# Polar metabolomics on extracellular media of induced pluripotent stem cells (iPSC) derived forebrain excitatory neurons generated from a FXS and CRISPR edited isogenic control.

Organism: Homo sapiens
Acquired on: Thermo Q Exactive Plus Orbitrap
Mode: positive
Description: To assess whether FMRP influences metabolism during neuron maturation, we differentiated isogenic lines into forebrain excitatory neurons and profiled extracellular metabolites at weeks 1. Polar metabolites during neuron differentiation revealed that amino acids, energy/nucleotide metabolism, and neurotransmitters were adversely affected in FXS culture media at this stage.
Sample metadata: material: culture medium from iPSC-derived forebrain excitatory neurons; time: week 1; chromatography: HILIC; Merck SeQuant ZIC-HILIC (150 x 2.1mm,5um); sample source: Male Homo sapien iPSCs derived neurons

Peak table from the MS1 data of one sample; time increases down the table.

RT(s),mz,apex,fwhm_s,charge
169,114.128,2.0e5,159,-
169,172.133,1.2e5,89,-
169,188.093,1.2e5,52,-
169,170.165,8.4e4,39,-
169,99.067,7.5e4,40,-
169,165.139,6.2e4,26,-
169,251.054,4.8e4,20,-
169,215.094,4.6e4,13,-
169,173.082,4.1e4,14,-
169,137.090,3.4e4,9,-
171,83.061,4.8e5,53,-
171,111.056,3.4e5,70,-
171,204.088,3.2e5,133,-
171,242.284,1.9e5,23,-
171,179.093,1.5e5,150,-
171,249.134,1.2e5,30,-
171,193.108,1.1e5,152,-
171,114.055,9.4e4,123,-
171,118.082,8.6e4,14,-
171,89.060,8.4e4,45,-
171,120.056,6.9e4,24,-
171,146.081,6.6e4,47,-
171,160.062,5.1e4,49,-
172,198.149,3.3e5,101,-
172,110.060,1.2e5,144,-
172,128.107,1.2e5,36,-
172,133.076,1.0e5,29,-
172,192.123,7.6e4,26,-
172,158.060,5.1e4,12,-
172,168.123,4.9e4,12,-
172,269.211,4.5e4,7,-
172,194.129,4.4e4,10,-
172,150.091,4.3e4,17,-
172,228.196,4.0e4,9,-
174,206.067,7.3e4,81,-
174,243.287,6.2e4,19,-
174,156.981,5.2e4,10,-
174,124.040,5.2e4,16,-
174,173.079,4.8e4,13,-
174,158.093,4.6e4,7,-
174,400.160,4.6e4,12,-
174,149.096,4.5e4,30,-
175,142.123,7.8e4,72,-
175,147.055,7.4e4,82,-
177,151.097,3.0e5,42,-
177,175.087,2.7e5,16,-
177,206.139,1.5e5,20,-
177,130.065,5.2e4,9,-
177,215.158,4.5e4,9,-
178,438.057,9.9e4,46,-
178,400.144,8.2e4,22,-
178,112.076,7.7e4,144,-
178,241.986,6.2e4,19,-
178,131.126,6.1e4,118,-
178,180.077,5.1e4,22,-
178,175.090,4.2e4,16,-
180,224.123,1.6e5,19,-
180,155.069,1.2e5,16,-
180,108.081,1.1e5,10,-
180,208.110,9.5e4,23,-
180,151.073,7.3e4,55,-
180,228.123,5.9e4,48,-
180,101.060,5.3e4,12,-
180,252.048,5.1e4,19,-
180,135.081,4.7e4,24,-
180,194.092,4.5e4,14,-
180,156.138,4.1e4,10,-
180,129.139,3.7e4,16,-
181,126.078,4.2e5,16,-
181,107.061,3.8e5,147,-
181,177.113,1.0e5,113,-
181,178.098,9.5e4,45,-
181,400.058,7.8e4,19,-
181,400.176,7.2e4,20,-
181,71.049,7.2e4,19,-
181,400.020,5.9e4,23,-
181,73.312,5.7e4,17,-
181,194.104,5.3e4,34,-
181,164.107,5.0e4,53,-
181,264.157,4.8e4,14,-
181,388.341,4.8e4,19,-
181,71.048,4.4e4,32,-
181,71.061,4.3e4,14,-
181,196.108,3.9e4,24,-
182,125.071,3.1e5,13,-
182,444.066,1.5e5,65,-
182,113.060,1.3e5,53,-
182,200.128,6.5e4,10,-
182,179.120,5.9e4,42,-
182,282.137,5.7e4,10,-
182,82.066,5.5e4,12,-
182,185.092,5.3e4,23,-
182,122.081,5.3e4,13,-
182,159.149,5.2e4,22,-
182,400.043,4.4e4,17,-
182,199.108,4.1e4,9,-
184,103.087,6.5e4,121,-
184,134.063,3.9e4,10,-
185,400.026,8.8e4,14,-
185,399.845,4.6e4,16,-
